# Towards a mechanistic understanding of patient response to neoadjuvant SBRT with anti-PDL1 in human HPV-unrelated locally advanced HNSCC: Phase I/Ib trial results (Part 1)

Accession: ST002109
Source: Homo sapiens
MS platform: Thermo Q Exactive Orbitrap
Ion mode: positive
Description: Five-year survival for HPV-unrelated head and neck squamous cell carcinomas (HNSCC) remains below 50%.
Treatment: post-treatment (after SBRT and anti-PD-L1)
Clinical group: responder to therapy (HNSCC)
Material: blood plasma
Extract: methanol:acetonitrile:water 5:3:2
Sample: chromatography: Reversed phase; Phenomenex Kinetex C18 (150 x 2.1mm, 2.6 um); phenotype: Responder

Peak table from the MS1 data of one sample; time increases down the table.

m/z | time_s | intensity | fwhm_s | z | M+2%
114.987 | 46 | 3.3e4 | 2 | - | -
172.977 | 46 | 1.6e5 | 4 | - | -
379.899 | 46 | 1.6e5 | 3 | - | -
172.956 | 46 | 1.5e5 | 8 | - | -
169.977 | 46 | 6.6e4 | 4 | - | -
137.987 | 46 | 6.5e4 | 4 | - | -
381.896 | 46 | 5.6e4 | 3 | - | -
214.003 | 46 | 5.5e4 | 4 | - | -
264.180 | 46 | 4.8e4 | 7 | - | -
235.003 | 46 | 4.5e4 | 3 | - | -
111.985 | 46 | 3.3e4 | 2 | - | -
140.082 | 46 | 2.7e4 | 3 | - | -
135.117 | 46 | 2.7e4 | 1 | - | -
75.101 | 46 | 2.6e4 | 3 | - | -
322.949 | 47 | 3.4e5 | 3 | - | -
283.919 | 47 | 2.4e5 | 2 | - | -
299.933 | 47 | 1.8e5 | 2 | - | -
298.949 | 47 | 1.3e5 | 3 | - | -
272.007 | 47 | 1.2e5 | 3 | - | -
276.986 | 47 | 1.2e5 | 2 | - | -
324.946 | 47 | 1.1e5 | 4 | - | -
117.103 | 47 | 1.0e5 | 8 | - | -
233.982 | 47 | 9.4e4 | 2 | - | -
232.953 | 47 | 9.1e4 | 2 | - | -
434.169 | 47 | 7.4e4 | 5 | - | -
313.948 | 47 | 7.4e4 | 4 | - | -
281.008 | 47 | 6.7e4 | 5 | - | -
277.972 | 47 | 6.0e4 | 3 | - | -
279.927 | 47 | 4.9e4 | 2 | - | -
509.189 | 47 | 4.5e4 | 5 | - | -
313.034 | 47 | 4.1e4 | 2 | - | -
209.937 | 47 | 3.8e4 | 2 | - | -
282.930 | 47 | 3.6e4 | 1 | - | -
221.117 | 47 | 3.3e4 | 3 | - | -
360.150 | 47 | 3.2e4 | 3 | - | -
129.091 | 47 | 2.7e4 | 4 | - | -
317.899 | 47 | 4.9e4 | 1 | - | -
263.911 | 47 | 4.2e4 | 2 | - | -
335.977 | 48 | 2.0e5 | 3 | - | -
332.977 | 48 | 1.8e5 | 3 | - | -
495.931 | 48 | 1.5e5 | 2 | - | -
240.987 | 48 | 1.5e5 | 2 | - | -
252.972 | 48 | 1.4e5 | 4 | - | -
321.998 | 48 | 9.8e4 | 2 | - | -
332.206 | 48 | 6.6e4 | 7 | - | -
324.217 | 48 | 5.3e4 | 6 | - | -
334.925 | 48 | 5.2e4 | 2 | - | -
131.974 | 48 | 4.9e4 | 4 | - | -
539.878 | 48 | 4.1e4 | 4 | - | -
235.133 | 48 | 3.9e4 | 8 | - | -
261.009 | 48 | 3.8e4 | 1 | - | -
304.938 | 48 | 3.7e4 | 1 | - | -
424.011 | 48 | 3.4e4 | 1 | - | -
114.972 | 48 | 3.3e4 | 4 | - | -
490.975 | 48 | 9.3e4 | 2 | - | -
141.959 | 48 | 4.5e4 | 4 | - | -
166.053 | 48 | 2.4e5 | 5 | - | -
535.949 | 48 | 2.3e5 | 4 | 1 | -
201.956 | 48 | 1.9e5 | 4 | - | -
519.896 | 48 | 8.9e4 | 3 | - | -
325.872 | 48 | 5.7e4 | 3 | - | -
749.957 | 48 | 4.9e4 | 1 | - | -
460.960 | 48 | 4.0e4 | 2 | - | -
194.081 | 48 | 2.7e4 | 4 | - | -
439.979 | 49 | 2.0e5 | 5 | - | -
517.898 | 49 | 9.4e4 | 2 | - | -
651.981 | 49 | 7.6e4 | 3 | 1 | -
839.051 | 49 | 6.7e4 | 5 | - | -
167.081 | 49 | 3.8e4 | 7 | - | -
200.128 | 49 | 2.7e4 | 3 | - | -
435.977 | 49 | 3.5e5 | 4 | 1 | -
415.964 | 49 | 2.0e5 | 4 | - | -
629.999 | 49 | 1.5e5 | 3 | - | -
207.050 | 49 | 1.2e5 | 4 | - | -
647.025 | 49 | 1.0e5 | 4 | - | -
101.024 | 49 | 8.3e4 | 4 | - | -
95.086 | 49 | 6.9e4 | 55 | - | -
127.112 | 49 | 5.6e4 | 16 | - | -
192.032 | 49 | 5.6e4 | 5 | - | -
199.043 | 49 | 4.5e4 | 2 | - | -
89.072 | 49 | 4.5e4 | 7 | - | -
189.039 | 49 | 1.4e5 | 5 | - | -
459.954 | 49 | 1.2e5 | 3 | - | -
161.044 | 49 | 8.5e4 | 3 | - | -
750.814 | 49 | 8.3e4 | 2 | - | -
305.967 | 49 | 7.2e4 | 10 | - | -
119.049 | 49 | 6.9e4 | 7 | - | -
131.025 | 49 | 6.3e4 | 4 | - | -
269.211 | 49 | 6.3e4 | 58 | - | -
153.018 | 49 | 5.6e4 | 2 | - | -
106.050 | 49 | 5.2e4 | 3 | - | -
239.095 | 49 | 5.0e4 | 6 | - | -
85.040 | 49 | 4.5e4 | 10 | - | -
166.050 | 49 | 4.2e4 | 16 | - | -
373.097 | 49 | 1.9e5 | 67 | - | -
599.057 | 49 | 1.9e5 | 6 | 1 | -
299.079 | 49 | 7.8e4 | 20 | - | -
165.039 | 49 | 7.1e4 | 4 | - | -
218.023 | 49 | 6.7e4 | 6 | - | -
171.101 | 49 | 6.2e4 | 50 | - | -
181.122 | 49 | 5.8e4 | 18 | - | -
160.060 | 49 | 5.8e4 | 4 | - | -
195.138 | 49 | 5.6e4 | 16 | - | -
196.042 | 49 | 5.0e4 | 3 | - | -
80.025 | 50 | 3.5e4 | 3 | - | -
234.060 | 50 | 3.2e5 | 4 | - | -
180.029 | 50 | 2.5e5 | 4 | - | -
216.050 | 50 | 2.3e5 | 4 | - | -
594.114 | 50 | 2.0e5 | 3 | - | -
149.045 | 50 | 1.6e5 | 50 | - | -
441.978 | 50 | 8.5e4 | 5 | - | -
310.017 | 50 | 7.6e4 | 2 | - | -
391.987 | 50 | 7.3e4 | 5 | - | -
391.108 | 50 | 6.7e4 | 51 | - | -
207.033 | 50 | 6.6e4 | 11 | - | -
356.992 | 50 | 6.4e4 | 4 | - | -
170.045 | 50 | 6.4e4 | 5 | - | -
291.011 | 50 | 6.4e4 | 5 | - | -
411.024 | 50 | 6.2e4 | 6 | - | -
150.027 | 50 | 5.6e4 | 9 | - | -
391.284 | 50 | 5.4e4 | 12 | - | -
192.069 | 50 | 5.1e4 | 3 | - | -
451.988 | 50 | 4.9e4 | 7 | - | -
199.133 | 50 | 4.6e4 | 7 | - | -
128.082 | 50 | 4.5e4 | 4 | - | -
184.097 | 50 | 4.0e4 | 1 | - | -
144.037 | 50 | 3.8e4 | 3 | - | -
99.092 | 50 | 3.4e4 | 7 | - | -
786.141 | 50 | 3.6e5 | 3 | 1 | -
211.058 | 50 | 3.5e5 | 4 | - | -
407.030 | 50 | 3.2e5 | 7 | 1 | -
235.092 | 50 | 3.1e5 | 6 | - | -
125.023 | 50 | 2.9e5 | 2 | - | -
212.509 | 50 | 1.9e5 | 8 | 2 | -
183.084 | 50 | 1.9e5 | 6 | - | -
385.061 | 50 | 1.8e5 | 3 | - | -
631.006 | 50 | 1.8e5 | 5 | - | -
224.062 | 50 | 1.7e5 | 60 | - | -
198.040 | 50 | 1.6e5 | 4 | - | -
208.364 | 50 | 1.5e5 | 2 | - | -
211.778 | 50 | 1.4e5 | 1 | - | -
225.060 | 50 | 1.4e5 | 59 | - | -
324.128 | 50 | 1.3e5 | 5 | - | -
115.003 | 50 | 1.1e5 | 4 | - | -
103.051 | 50 | 1.0e5 | 55 | - | -
269.088 | 50 | 9.0e4 | 3 | - | -
520.984 | 50 | 7.3e4 | 7 | - | -
469.999 | 50 | 6.9e4 | 6 | - | -
216.793 | 50 | 6.8e4 | 7 | - | -
84.021 | 50 | 6.5e4 | 4 | - | -
631.192 | 50 | 6.5e4 | 17 | - | -
704.210 | 50 | 5.9e4 | 7 | - | -
424.011 | 50 | 5.5e4 | 7 | - | -
197.005 | 50 | 5.2e4 | 2 | - | -
131.070 | 50 | 4.7e4 | 11 | - | -
168.123 | 50 | 4.5e4 | 2 | - | -
134.045 | 50 | 4.4e4 | 3 | - | -
155.081 | 50 | 4.3e4 | 54 | - | -
192.050 | 50 | 4.2e4 | 5 | - | -
137.079 | 50 | 4.2e4 | 6 | - | -
128.062 | 50 | 4.1e4 | 9 | - | -
539.145 | 50 | 4.1e4 | 4 | - | -
121.101 | 50 | 4.0e4 | 5 | - | -
180.087 | 50 | 3.6e4 | 3 | - | -
171.065 | 50 | 3.2e4 | 2 | - | -
119.034 | 51 | 1.1e5 | 4 | - | -
105.111 | 51 | 7.3e4 | 28 | - | -
213.260 | 51 | 6.0e4 | 5 | - | -
162.058 | 51 | 5.6e4 | 13 | - | -
500.048 | 51 | 5.6e4 | 3 | - | -
105.019 | 51 | 5.4e4 | 2 | - | -
806.802 | 51 | 4.9e4 | 6 | - | -
201.076 | 51 | 4.3e4 | 7 | - | -
143.107 | 51 | 5.0e4 | 51 | - | -
128.034 | 51 | 4.7e4 | 3 | - | -
71.050 | 51 | 3.6e4 | 4 | - | -
142.123 | 51 | 2.7e4 | 3 | - | -
440.980 | 51 | 2.5e5 | 6 | - | -
433.978 | 51 | 1.2e5 | 5 | - | -
177.087 | 51 | 9.7e4 | 14 | - | -
442.976 | 51 | 8.2e4 | 6 | - | -
481.157 | 51 | 8.0e4 | 43 | - | -
131.082 | 51 | 7.9e4 | 11 | - | -
227.022 | 51 | 5.7e4 | 3 | - | -
118.050 | 51 | 4.5e4 | 5 | - | -
667.175 | 51 | 4.2e4 | 4 | - | -
233.138 | 51 | 3.8e4 | 17 | - | -
404.034 | 52 | 3.3e5 | 3 | - | -
423.007 | 52 | 3.0e5 | 11 | - | -
372.101 | 52 | 2.8e5 | 77 | - | -
629.194 | 52 | 2.1e5 | 20 | - | -
232.521 | 52 | 2.0e5 | 7 | - | -
795.850 | 52 | 2.0e5 | 5 | - | -
464.131 | 52 | 1.6e5 | 17 | - | -
630.192 | 52 | 1.5e5 | 57 | - | -
309.023 | 52 | 1.3e5 | 4 | - | -
283.263 | 52 | 1.3e5 | 50 | - | -
807.061 | 52 | 1.3e5 | 6 | - | -
298.082 | 52 | 9.8e4 | 13 | - | -
703.212 | 52 | 9.5e4 | 6 | - | -
328.983 | 52 | 9.3e4 | 9 | - | -
225.043 | 52 | 8.3e4 | 47 | - | -
428.977 | 52 | 8.3e4 | 6 | - | -
271.226 | 52 | 7.9e4 | 66 | - | -
404.536 | 52 | 7.7e4 | 3 | - | -
281.051 | 52 | 7.1e4 | 48 | - | -
356.069 | 52 | 6.6e4 | 13 | - | -
601.046 | 52 | 6.1e4 | 7 | - | -
287.148 | 52 | 6.0e4 | 47 | - | -
684.202 | 52 | 5.8e4 | 4 | - | -
171.138 | 52 | 5.1e4 | 25 | - | -
73.029 | 52 | 4.8e4 | 10 | - | -
194.546 | 52 | 4.8e4 | 3 | - | -
653.734 | 52 | 4.7e4 | 4 | - | -
482.154 | 52 | 4.5e4 | 10 | - | -
214.932 | 52 | 4.5e4 | 5 | - | -
506.996 | 52 | 4.4e4 | 7 | - | -
89.072 | 52 | 4.0e4 | 3 | - | -
645.818 | 52 | 3.9e4 | 5 | - | -
221.117 | 52 | 3.7e4 | 2 | - | -
180.102 | 52 | 3.6e4 | 3 | - | -
174.112 | 52 | 3.5e4 | 3 | - | -
101.035 | 52 | 3.3e4 | 11 | - | -
209.976 | 52 | 4.0e4 | 5 | - | -
173.081 | 52 | 3.7e4 | 3 | - | -
796.853 | 53 | 5.4e4 | 3 | - | -
189.005 | 53 | 1.1e5 | 8 | - | -
138.066 | 54 | 2.9e4 | 4 | - | -
196.126 | 54 | 3.9e4 | 4 | - | -
160.060 | 54 | 3.5e4 | 3 | - | -
117.074 | 54 | 3.4e4 | 14 | - | -
109.076 | 54 | 3.6e4 | 10 | - | -
584.205 | 54 | 3.6e4 | 5 | - | -
130.159 | 54 | 3.6e4 | 4 | - | -
73.029 | 54 | 3.2e4 | 5 | - | -
130.077 | 54 | 2.8e4 | 5 | - | -
166.026 | 55 | 2.1e5 | 3 | - | -
235.003 | 55 | 8.5e4 | 7 | - | -
145.513 | 55 | 8.4e4 | 8 | - | -
518.892 | 55 | 7.6e4 | 8 | - | -
731.855 | 55 | 6.1e4 | 7 | - | -
289.980 | 55 | 6.0e4 | 5 | - | -
672.829 | 55 | 5.6e4 | 9 | - | -
703.824 | 55 | 5.2e4 | 5 | - | -
538.036 | 55 | 5.1e4 | 10 | - | -
329.006 | 55 | 4.6e4 | 10 | - | -
729.839 | 55 | 3.9e4 | 3 | - | -
201.148 | 55 | 3.4e4 | 7 | - | -
214.004 | 55 | 3.0e4 | 3 | - | -
657.818 | 55 | 2.9e4 | 4 | - | -
237.221 | 55 | 2.7e4 | 9 | - | -
287.980 | 55 | 3.2e5 | 10 | - | -
157.021 | 55 | 2.3e5 | 5 | - | -
204.019 | 55 | 1.1e5 | 8 | - | -
281.008 | 55 | 7.4e4 | 7 | - | -
261.009 | 55 | 6.4e4 | 7 | - | -
177.534 | 55 | 6.4e4 | 10 | - | -
136.507 | 55 | 5.1e4 | 5 | - | -
332.977 | 55 | 4.9e4 | 10 | - | -
256.030 | 55 | 4.4e4 | 7 | - | -
684.201 | 55 | 4.2e4 | 27 | - | -
727.834 | 55 | 4.0e4 | 6 | - | -
243.986 | 55 | 4.0e4 | 10 | - | -
536.165 | 55 | 3.8e4 | 11 | - | -
75.101 | 55 | 3.1e4 | 6 | - | -
174.112 | 55 | 2.8e4 | 7 | - | -
447.099 | 55 | 2.6e4 | 3 | - | -
637.016 | 55 | 2.4e4 | 2 | - | -
154.518 | 56 | 1.1e5 | 9 | - | -
127.075 | 56 | 6.5e4 | 5 | - | -
255.009 | 56 | 3.4e4 | 4 | - | -
124.059 | 56 | 3.2e4 | 4 | - | -
109.029 | 56 | 2.8e4 | 3 | - | -
236.998 | 56 | 3.3e5 | 6 | - | -
272.007 | 56 | 1.3e5 | 6 | - | -
434.169 | 56 | 1.3e5 | 20 | 1 | -
276.986 | 56 | 1.0e5 | 9 | - | -
583.207 | 56 | 6.6e4 | 22 | - | -
360.150 | 56 | 6.5e4 | 6 | - | -
172.206 | 56 | 4.0e4 | 10 | - | -
780.858 | 56 | 3.6e4 | 4 | - | -
225.185 | 56 | 3.6e4 | 12 | - | -
510.186 | 56 | 2.9e4 | 3 | - | -
667.176 | 56 | 2.9e4 | 3 | - | -
318.013 | 56 | 2.9e4 | 5 | - | -
121.040 | 56 | 2.7e4 | 2 | - | -
262.997 | 57 | 1.9e5 | 10 | - | -
313.034 | 57 | 5.6e4 | 10 | - | -
196.154 | 57 | 4.2e4 | 9 | - | -
226.084 | 57 | 4.0e4 | 8 | - | -
335.977 | 57 | 3.7e4 | 9 | - | -
675.830 | 57 | 3.4e4 | 7 | - | -
422.878 | 57 | 3.3e4 | 3 | - | -
94.066 | 57 | 3.0e4 | 4 | - | -
134.018 | 57 | 3.9e4 | 5 | - | -
307.024 | 57 | 2.7e4 | 2 | - | -
73.066 | 58 | 3.4e4 | 20 | - | -
315.080 | 58 | 6.2e4 | 10 | - | -
844.748 | 58 | 3.3e4 | 4 | - | -
263.149 | 58 | 3.1e4 | 2 | - | -
143.081 | 58 | 2.4e4 | 4 | - | -
109.029 | 58 | 2.3e4 | 4 | - | -
125.043 | 58 | 2.2e4 | 3 | - | -
69.034 | 58 | 3.5e4 | 9 | - | -
184.097 | 58 | 2.8e4 | 10 | - | -
850.766 | 58 | 2.6e4 | 3 | - | -
106.050 | 59 | 3.1e4 | 3 | - | -
159.065 | 59 | 3.1e4 | 7 | - | -
185.081 | 59 | 3.1e4 | 6 | - | -
172.169 | 59 | 2.8e4 | 3 | - | -
80.025 | 59 | 2.6e4 | 3 | - | -
594.157 | 59 | 2.5e4 | 3 | - | -
221.117 | 59 | 2.4e4 | 3 | - | -
88.024 | 59 | 1.5e5 | 32 | - | -
168.013 | 59 | 3.5e4 | 8 | - | -
146.060 | 60 | 2.3e4 | 4 | - | -
297.242 | 61 | 2.8e4 | 3 | - | -
218.139 | 61 | 9.0e4 | 10 | - | -
194.117 | 61 | 4.2e4 | 15 | - | -
130.077 | 61 | 3.3e4 | 3 | - | -
164.071 | 61 | 3.0e4 | 7 | - | -
729.763 | 61 | 2.5e4 | 3 | - | -
172.977 | 61 | 7.7e4 | 26 | - | -
94.547 | 61 | 3.6e4 | 11 | - | -
118.032 | 61 | 2.5e4 | 3 | - | -
153.066 | 62 | 1.1e5 | 15 | - | -
153.998 | 62 | 6.5e4 | 22 | - | -
100.012 | 62 | 3.1e4 | 4 | - | -
510.186 | 62 | 2.9e4 | 4 | - | -
200.092 | 62 | 2.7e4 | 3 | - | -
130.159 | 62 | 2.4e4 | 8 | - | -
98.513 | 62 | 3.3e5 | 30 | - | -
582.207 | 62 | 1.2e5 | 21 | - | -
116.053 | 62 | 7.1e4 | 23 | - | -
139.988 | 62 | 5.8e4 | 26 | - | -
178.991 | 62 | 5.0e4 | 26 | - | -
100.033 | 62 | 4.4e4 | 7 | - | -
332.206 | 62 | 4.2e4 | 23 | - | -
202.029 | 62 | 3.6e4 | 14 | - | -
121.101 | 62 | 3.0e4 | 6 | - | -
227.164 | 62 | 3.0e4 | 1 | - | -
182.058 | 62 | 2.9e4 | 9 | - | -
104.031 | 62 | 2.8e4 | 3 | - | -
180.086 | 62 | 2.6e4 | 3 | - | -
371.020 | 62 | 2.3e4 | 3 | - | -
127.075 | 62 | 6.8e4 | 7 | - | -
117.091 | 62 | 2.6e4 | 9 | - | -
212.092 | 63 | 2.3e4 | 5 | - | -
129.091 | 63 | 2.3e4 | 5 | - | -
130.077 | 64 | 3.0e4 | 2 | - | -
667.176 | 64 | 2.7e4 | 6 | - | -
120.024 | 64 | 2.1e5 | 31 | - | -
171.034 | 64 | 9.9e4 | 23 | - | -
322.077 | 64 | 5.8e4 | 6 | - | -
198.992 | 64 | 3.5e4 | 25 | - | -
211.133 | 64 | 2.9e4 | 3 | - | -
221.117 | 64 | 2.6e4 | 4 | - | -
269.247 | 64 | 2.5e4 | 3 | - | -
215.164 | 64 | 2.5e4 | 4 | - | -
739.755 | 64 | 2.5e4 | 2 | - | -
200.201 | 64 | 2.3e4 | 7 | - | -
143.040 | 64 | 2.9e5 | 24 | - | -
81.521 | 64 | 2.0e5 | 29 | - | -
82.538 | 64 | 1.8e5 | 29 | - | -
224.076 | 64 | 8.8e4 | 6 | - | -
89.507 | 64 | 7.6e4 | 23 | - | -
207.050 | 64 | 4.9e4 | 7 | - | -
509.188 | 64 | 4.8e4 | 20 | - | -
189.039 | 64 | 4.0e4 | 4 | - | -
185.023 | 64 | 4.0e4 | 25 | - | -
174.034 | 64 | 3.9e4 | 17 | - | -
109.023 | 64 | 3.7e4 | 13 | - | -
152.036 | 64 | 3.2e4 | 7 | - | -
131.049 | 64 | 3.0e4 | 5 | - | -
674.757 | 64 | 3.0e4 | 7 | - | -
114.972 | 64 | 2.9e4 | 8 | - | -
113.108 | 64 | 2.9e4 | 8 | - | -
110.522 | 65 | 6.2e4 | 18 | - | -
111.519 | 65 | 5.8e4 | 19 | - | -
141.051 | 65 | 4.8e4 | 9 | - | -
211.169 | 65 | 3.1e4 | 12 | - | -
152.995 | 65 | 2.6e4 | 4 | - | -
280.162 | 65 | 6.6e4 | 54 | - | -
374.098 | 65 | 3.3e4 | 13 | - | -
368.393 | 65 | 3.2e4 | 10 | - | -
241.179 | 65 | 3.0e4 | 11 | - | -
237.221 | 65 | 2.9e4 | 3 | - | -
123.041 | 65 | 1.6e5 | 24 | - | -
647.797 | 65 | 1.4e5 | 15 | - | -
199.029 | 65 | 8.1e4 | 23 | - | -
229.032 | 65 | 6.4e4 | 5 | - | -
99.513 | 65 | 6.3e4 | 37 | - | -
94.546 | 65 | 6.1e4 | 22 | - | -
126.972 | 65 | 5.2e4 | 29 | - | -
612.162 | 65 | 4.3e4 | 34 | - | -
161.044 | 65 | 4.3e4 | 4 | - | -
174.128 | 65 | 3.7e4 | 7 | - | -
657.818 | 65 | 3.3e4 | 9 | - | -
297.242 | 65 | 3.0e4 | 5 | - | -
168.055 | 65 | 3.0e4 | 7 | - | -
